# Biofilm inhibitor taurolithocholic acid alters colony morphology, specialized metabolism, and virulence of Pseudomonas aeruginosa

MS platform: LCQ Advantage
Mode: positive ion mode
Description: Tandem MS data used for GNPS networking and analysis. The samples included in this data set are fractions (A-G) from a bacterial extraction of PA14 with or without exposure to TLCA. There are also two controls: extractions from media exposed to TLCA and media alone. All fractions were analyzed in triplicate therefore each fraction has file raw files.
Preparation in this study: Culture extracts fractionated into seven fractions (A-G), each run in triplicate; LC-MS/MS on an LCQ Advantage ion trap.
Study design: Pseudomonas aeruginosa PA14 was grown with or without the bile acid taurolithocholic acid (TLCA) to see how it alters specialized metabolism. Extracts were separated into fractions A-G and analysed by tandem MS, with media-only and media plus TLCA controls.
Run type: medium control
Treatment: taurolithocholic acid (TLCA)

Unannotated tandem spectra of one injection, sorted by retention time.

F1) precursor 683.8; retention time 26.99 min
# mass  intensity
428.7  10000
358.5  3965
372.4  1289
354.8  1200
460.5  798
357.6  698
683.5  527
284.6  399
386.2  361
298.6  348

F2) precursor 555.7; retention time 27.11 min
# mass  intensity
390.8  10000
361.0  7947
325.6  5913
439.8  5521
372.8  4570
371.6  4194
540.8  3715
507.6  3540
425.1  3084
329.8  2987

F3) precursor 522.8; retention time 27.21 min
# mass  intensity
390.7  10000
409.6  2598
523.0  623
410.7  427
389.7  372
489.9  274
407.9  265

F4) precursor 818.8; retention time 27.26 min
# mass  intensity
818.8  10000
428.4  3713
459.7  3477
618.3  2751
593.8  1836
783.0  1479
415.0  1332
579.2  852
599.0  800
701.5  454

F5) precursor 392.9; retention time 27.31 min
# mass  intensity
279.7  10000
148.9  7593
261.4  5669
278.7  5176
167.7  4138
166.7  3940
149.9  3745
260.4  3203
280.6  1537
162.8  958

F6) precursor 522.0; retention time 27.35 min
# mass  intensity
409.5  10000
395.4  5151
408.8  3574
301.5  2998
299.4  2234
407.6  1826
505.2  1576
502.9  1355
478.0  1338
282.8  1305

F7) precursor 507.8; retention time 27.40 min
# mass  intensity
391.8  10000
390.4  7472
490.3  6737
488.8  3658
351.1  3351
405.6  3204
396.9  2653
337.0  2617
426.2  2375
508.1  2267

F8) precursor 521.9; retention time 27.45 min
# mass  intensity
409.6  10000
522.0  4353
331.5  1678
351.3  1676
300.4  1415
285.6  1394
405.9  1299
394.8  1117
395.6  981
505.5  919

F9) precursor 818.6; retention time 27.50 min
# mass  intensity
459.2  10000
772.1  3297
579.2  2942
729.4  2916
343.0  2878
605.2  2323
799.0  2193
454.2  1458
557.2  1239
793.1  830

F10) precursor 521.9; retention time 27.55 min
# mass  intensity
409.7  10000
504.6  2888
522.0  2783
390.8  1799
299.4  1161
365.5  933
297.4  757
503.9  751
395.6  712
448.6  634

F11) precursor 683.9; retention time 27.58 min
# mass  intensity
428.7  10000
358.4  2939
354.7  1716
460.4  895
683.8  710
372.6  571
444.7  480
386.7  343
298.7  332
357.0  207

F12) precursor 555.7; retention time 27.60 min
# mass  intensity
370.6  10000
374.0  7815
554.1  7381
538.2  5549
517.2  5457
390.6  4531
509.7  4474
326.8  4259
374.8  3017
355.9  2880

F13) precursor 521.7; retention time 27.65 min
# mass  intensity
409.5  10000
506.7  4933
511.9  4036
356.7  3938
395.5  3051
298.7  2835
350.4  2392
504.7  2378
502.7  2278
227.2  1497

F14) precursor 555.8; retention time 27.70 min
# mass  intensity
390.9  10000
326.0  4255
327.0  2932
392.9  2847
521.1  2642
491.9  2380
537.6  2352
538.2  2032
371.5  1898
513.0  1589

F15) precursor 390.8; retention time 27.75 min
# mass  intensity
148.9  10000
278.7  9233
166.7  6816
260.4  2646
180.7  873
162.8  500
112.5  363
277.6  305

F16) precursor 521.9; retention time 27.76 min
# mass  intensity
409.6  10000
390.5  3652
395.5  3564
522.0  3381
351.3  2189
406.6  1852
284.4  1552
260.5  1436
297.9  1110
476.6  934

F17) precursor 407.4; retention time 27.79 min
# mass  intensity
388.8  10000
349.7  9188
390.2  8054
278.5  7368
164.8  6912
324.8  4245
308.8  3920
182.6  3753
344.6  3705
199.0  3314

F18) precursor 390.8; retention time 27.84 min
# mass  intensity
148.9  10000
278.6  8950
166.6  4951
260.3  2683
180.6  607
162.8  589
112.5  329
259.4  324
390.9  201

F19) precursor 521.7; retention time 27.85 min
# mass  intensity
409.6  10000
522.0  4053
395.5  3485
240.4  2195
313.5  2079
353.0  1372
300.3  1225
298.7  1205
312.6  1188
350.5  871

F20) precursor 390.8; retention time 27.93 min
# mass  intensity
148.9  10000
278.7  7114
166.6  5059
260.3  2520
163.0  451
112.6  345
180.7  306

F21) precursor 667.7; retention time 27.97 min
# mass  intensity
391.1  10000
350.7  9903
649.0  5733
562.7  4616
606.8  2904
558.9  2661
633.3  2306
569.5  662

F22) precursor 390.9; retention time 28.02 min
# mass  intensity
148.9  10000
278.7  7695
166.7  6504
260.5  2277
278.1  1162
180.7  863
112.5  657
162.9  595
259.7  409
166.0  367

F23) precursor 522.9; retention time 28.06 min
# mass  intensity
390.7  10000
409.6  1223
523.0  873
410.7  497
426.2  396
333.6  343
505.7  302
299.6  246
503.9  236
520.8  225

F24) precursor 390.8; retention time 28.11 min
# mass  intensity
148.9  10000
278.6  7607
166.6  4907
260.5  1833
259.8  606
162.9  491
180.6  400
112.5  392

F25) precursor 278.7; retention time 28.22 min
# mass  intensity
166.6  10000
278.7  5292
204.5  4096
148.8  3380
231.5  1661
203.8  1659
261.2  984
232.5  940
245.9  569
202.6  443

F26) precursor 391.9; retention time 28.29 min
# mass  intensity
278.6  10000
148.9  8687
260.5  5386
166.6  3008
112.6  782
163.0  646
259.8  640
259.1  509
180.6  499
257.8  322

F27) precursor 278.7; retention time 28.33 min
# mass  intensity
166.7  10000
204.5  9912
260.1  7275
148.8  6758
278.7  4126
211.2  1920
262.7  1561
218.4  1101
260.9  862
206.8  790

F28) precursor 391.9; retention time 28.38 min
# mass  intensity
278.6  10000
148.9  7578
260.5  4324
166.7  3137
259.9  1332
259.2  498
112.6  432
180.8  369
162.8  230
149.9  222

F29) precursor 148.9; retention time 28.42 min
# mass  intensity
148.8  10000
130.7  556
121.8  317
56.7  113
105.0  108
108.1  80
135.1  58

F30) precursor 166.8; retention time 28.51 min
# mass  intensity
166.8  10000
148.8  2804
108.9  619
122.9  550
110.6  547
119.8  453
106.8  452
120.8  419
138.5  398
83.8  320

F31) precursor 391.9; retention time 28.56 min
# mass  intensity
278.6  10000
148.9  7881
260.3  4978
166.7  3313
259.2  570
112.4  539
277.7  363
180.4  342
162.8  296
279.6  224

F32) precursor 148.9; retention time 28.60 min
# mass  intensity
148.8  10000
104.7  668
130.7  578
106.8  245
80.9  210
72.7  162
121.8  132
119.8  112

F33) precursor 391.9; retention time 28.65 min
# mass  intensity
278.6  10000
148.9  7876
260.3  4912
166.6  3828
277.6  377
112.7  349
259.4  204

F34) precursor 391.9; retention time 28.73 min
# mass  intensity
278.6  10000
148.9  6558
260.4  4895
166.6  2496
259.6  1018
112.6  745
180.6  250
150.0  237
162.8  213

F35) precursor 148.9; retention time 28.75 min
# mass  intensity
148.9  10000
130.5  672
121.9  291
104.8  263
104.1  193
131.5  152
120.8  145
100.7  140

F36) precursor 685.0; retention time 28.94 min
# mass  intensity
428.8  10000
429.8  6304
359.4  2273
358.4  2045
354.7  934
355.7  883
684.8  762
298.5  696
372.6  577
444.7  441

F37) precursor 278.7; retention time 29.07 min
# mass  intensity
204.4  10000
166.6  5122
279.0  4306
148.9  3119
260.8  2077
251.0  1606
203.2  1341
232.3  1299
119.8  1074
169.0  843

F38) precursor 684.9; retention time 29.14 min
# mass  intensity
428.8  10000
429.8  4134
358.4  2482
359.5  1321
354.7  1102
355.8  420
460.6  314
446.0  311
666.6  300
386.4  278

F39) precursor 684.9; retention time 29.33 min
# mass  intensity
428.8  10000
429.8  5347
358.4  1663
354.8  1594
359.4  1558
444.7  829
461.4  561
357.6  358
666.6  289
355.8  265

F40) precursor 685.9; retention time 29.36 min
# mass  intensity
429.8  10000
430.8  5325
428.8  5011
359.5  2237
360.5  1752
358.5  1505
354.8  1175
667.4  714
355.9  565
356.9  555

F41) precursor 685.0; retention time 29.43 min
# mass  intensity
428.7  10000
429.8  7896
358.5  2542
354.8  1934
359.5  1292
355.9  794
444.7  616
460.5  503
684.8  438
372.0  359

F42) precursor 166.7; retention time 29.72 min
# mass  intensity
166.9  10000
148.8  3916
147.8  1267
138.6  682
104.5  613
108.5  587
106.9  581
133.6  389
149.7  248
125.0  227

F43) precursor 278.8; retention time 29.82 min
# mass  intensity
204.5  10000
148.8  5984
278.9  5126
166.6  4316
260.6  3822
171.0  675
209.7  604
220.9  568
259.5  518
122.9  517

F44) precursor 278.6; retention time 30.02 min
# mass  intensity
204.5  10000
166.5  4856
148.9  3169
260.8  3022
260.1  2883
124.9  1765
200.2  1731
109.7  1681
218.9  1298
250.1  776

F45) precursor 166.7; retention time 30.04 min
# mass  intensity
166.9  10000
148.8  7842
137.6  1392
106.7  836
138.8  759
104.8  574
122.7  571
148.0  512
120.9  409
149.5  391
